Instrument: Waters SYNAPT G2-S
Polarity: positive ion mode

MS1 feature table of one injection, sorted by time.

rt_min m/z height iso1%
0.20 908.215 1.8e3 -
0.20 1096.272 1.2e3 65
0.20 237.053 1.1e3 -
0.30 688.176 9.4e2 -
0.31 1057.248 1.0e3 -
0.33 1022.261 1.6e3 -
0.34 983.230 1.1e3 -
0.35 1097.270 1.0e3 67
0.36 446.035 9.4e2 -
0.37 906.216 2.4e3 -
0.37 980.232 1.8e3 -
0.38 237.051 9.0e2 -
0.45 538.139 9.1e2 -
0.47 221.076 9.2e2 -
0.48 873.232 1.2e3 -
0.54 1057.243 9.8e2 -
0.61 835.204 1.2e3 -
0.62 1129.262 1.3e3 70
0.64 834.200 2.1e3 -
0.68 981.231 1.7e3 -
0.68 1021.259 1.0e3 -
0.68 949.240 1.1e3 -
0.69 908.219 1.5e3 -
0.70 981.237 1.2e3 -
0.71 874.226 1.1e3 -
0.71 1055.248 1.4e3 -
0.80 1128.261 9.8e2 -
0.80 1096.282 9.5e2 -
0.81 1057.247 9.1e2 68
0.82 949.240 1.2e3 43
0.82 980.242 9.5e2 -
0.92 1057.246 1.1e3 -
1.01 834.192 9.9e2 -
1.03 799.209 9.2e2 -
1.04 1022.249 9.1e2 -
1.04 1054.245 1.4e3 -
1.04 835.199 1.2e3 -
1.04 486.483 1.0e3 -
1.14 1055.248 1.3e3 -
1.16 981.231 1.6e3 -
1.16 832.201 3.0e3 -
1.19 1054.245 1.4e3 -
1.19 762.183 1.0e3 -
1.19 1130.259 1.1e3 -
1.19 833.201 2.4e3 -
1.21 1055.257 1.0e3 -
1.21 761.184 1.2e3 -
1.22 980.232 1.8e3 -
1.33 537.143 9.2e2 -
1.33 1022.256 9.8e2 -
1.36 1129.260 1.1e3 -
1.38 161.041 9.0e2 -
1.38 1023.255 8.8e2 -
1.40 160.048 1.0e3 -
1.40 982.231 1.6e3 -
1.41 1097.277 8.6e2 -
1.50 799.209 8.7e2 -
1.52 1128.261 1.0e3 -
1.52 835.205 9.2e2 -
1.53 1098.275 9.0e2 19
1.53 948.240 1.5e3 -
1.53 873.216 1.2e3 -
1.54 1130.261 1.0e3 -
1.55 1023.256 1.3e3 -
1.55 1022.256 1.1e3 -
1.56 537.143 8.7e2 -
1.57 983.230 1.1e3 -
1.57 873.225 1.5e3 -
1.58 1024.253 8.7e2 -
1.61 1129.263 9.6e2 -
1.62 1095.270 9.2e2 -
1.70 981.232 1.7e3 -
1.71 538.142 8.9e2 -
1.71 1056.245 1.4e3 -
1.71 1055.249 1.3e3 -
1.71 1096.274 1.3e3 -
1.74 1054.248 1.5e3 -
1.74 1097.270 9.0e2 -
1.75 1056.247 1.3e3 -
1.81 907.219 2.0e3 -
1.84 687.170 1.2e3 -
1.84 1055.259 1.0e3 -
1.85 875.226 1.1e3 -
1.87 1021.257 1.3e3 -
1.87 873.226 1.3e3 -
1.88 1130.262 1.1e3 -
1.88 983.232 9.4e2 -
1.89 1057.246 1.0e3 -
1.89 514.513 2.0e3 -
1.89 486.483 1.2e3 35
1.91 442.372 2.6e3 17
1.91 1022.260 1.1e3 -
1.94 414.342 1.8e4 21
1.94 386.311 1.6e3 -
1.94 428.356 1.2e3 30
1.97 358.282 4.8e3 23
2.01 1055.250 1.1e3 -
2.01 1129.264 1.1e3 100
2.02 334.326 1.0e3 -
2.04 284.321 1.1e3 -
2.04 1056.244 9.6e2 -
2.06 214.247 8.7e2 -
2.10 980.232 1.2e3 -
2.11 473.245 2.5e3 34
2.11 949.241 1.1e3 -
2.11 218.133 1.1e3 21
2.11 415.195 1.9e3 25
2.21 415.197 1.1e3 -
2.22 873.226 1.4e3 -
2.24 486.483 9.7e2 -
2.25 686.170 2.7e3 -
2.28 204.154 2.7e3 10
2.34 834.210 1.0e3 -
2.34 874.227 1.3e3 -
2.36 761.185 1.6e3 -
2.36 835.199 1.2e3 32
2.36 687.171 1.1e3 -
2.36 981.241 9.9e2 -
2.42 909.217 9.2e2 55
2.42 833.202 2.2e3 -
2.46 372.297 7.3e5 22
2.46 316.238 7.1e5 18
2.46 344.267 7.0e5 19
2.46 400.327 4.9e5 23
2.46 85.028 1.4e4 -
2.46 285.197 6.4e3 -
2.49 288.207 4.3e5 -
2.49 127.110 8.8e2 -
2.54 98.974 1.2e3 -
2.58 237.017 9.6e2 -
2.59 260.177 2.1e5 12
2.59 201.107 9.0e3 11
2.59 346.166 9.5e2 -
2.66 161.041 8.8e2 -
2.66 685.175 1.1e3 -
2.68 116.998 1.6e3 9
2.68 981.231 1.3e3 -
2.72 1021.257 9.8e2 -
2.73 685.170 1.5e3 -
2.73 1097.270 9.0e2 59
2.74 1054.246 1.5e3 -
2.74 982.231 1.3e3 -
2.74 1022.256 9.7e2 -
2.76 1056.246 1.4e3 75
2.78 1023.253 1.1e3 -
2.78 1095.272 9.5e2 95
2.81 1131.261 8.8e2 -
2.87 1129.264 1.3e3 95
2.87 947.233 8.8e2 -
2.91 907.224 1.4e3 70
2.91 486.485 8.7e2 -
2.92 1128.261 1.2e3 -
2.94 1129.267 1.1e3 61
2.97 981.240 1.1e3 -
2.97 1021.255 1.3e3 -
3.01 982.231 1.5e3 -
3.02 759.186 3.1e3 -
3.02 874.227 1.1e3 -
3.02 1023.254 9.6e2 -
3.09 536.142 1.5e3 -
3.14 980.239 1.1e3 -
3.15 833.201 1.9e3 -
3.15 908.214 1.6e3 56
3.15 875.222 9.9e2 -
3.18 834.199 1.8e3 54
3.18 1022.254 9.5e2 -
3.19 1054.247 1.3e3 83
3.22 514.512 1.8e3 -
3.22 761.184 1.1e3 -
3.22 983.233 9.0e2 -
3.34 687.174 9.5e2 -
3.36 908.220 9.7e2 -
3.38 536.142 1.7e3 54
3.38 305.293 1.1e3 -
3.39 251.027 6.3e3 -
3.39 131.014 2.1e3 -
3.40 1023.255 8.6e2 81
3.44 873.225 1.4e3 -
3.44 874.225 1.3e3 70
3.45 304.289 4.2e3 -
3.45 611.157 2.1e3 -
3.45 980.233 1.6e3 -
3.45 948.241 1.3e3 -
3.45 1022.256 9.8e2 -
3.45 799.210 9.1e2 -
3.46 947.240 1.3e3 -
3.46 610.157 3.7e3 -
3.46 685.172 3.5e3 -
3.46 265.042 1.0e3 -
3.49 949.243 8.7e2 -
3.54 400.326 5.5e4 25
3.54 612.155 1.6e3 -
3.56 253.025 8.9e2 -
3.62 372.297 1.7e5 20
3.62 313.226 1.1e3 32
3.62 1128.260 9.6e2 -
3.63 684.171 5.2e3 -
3.67 686.170 2.5e3 -
3.67 1129.261 9.5e2 -
3.68 832.201 2.8e3 -
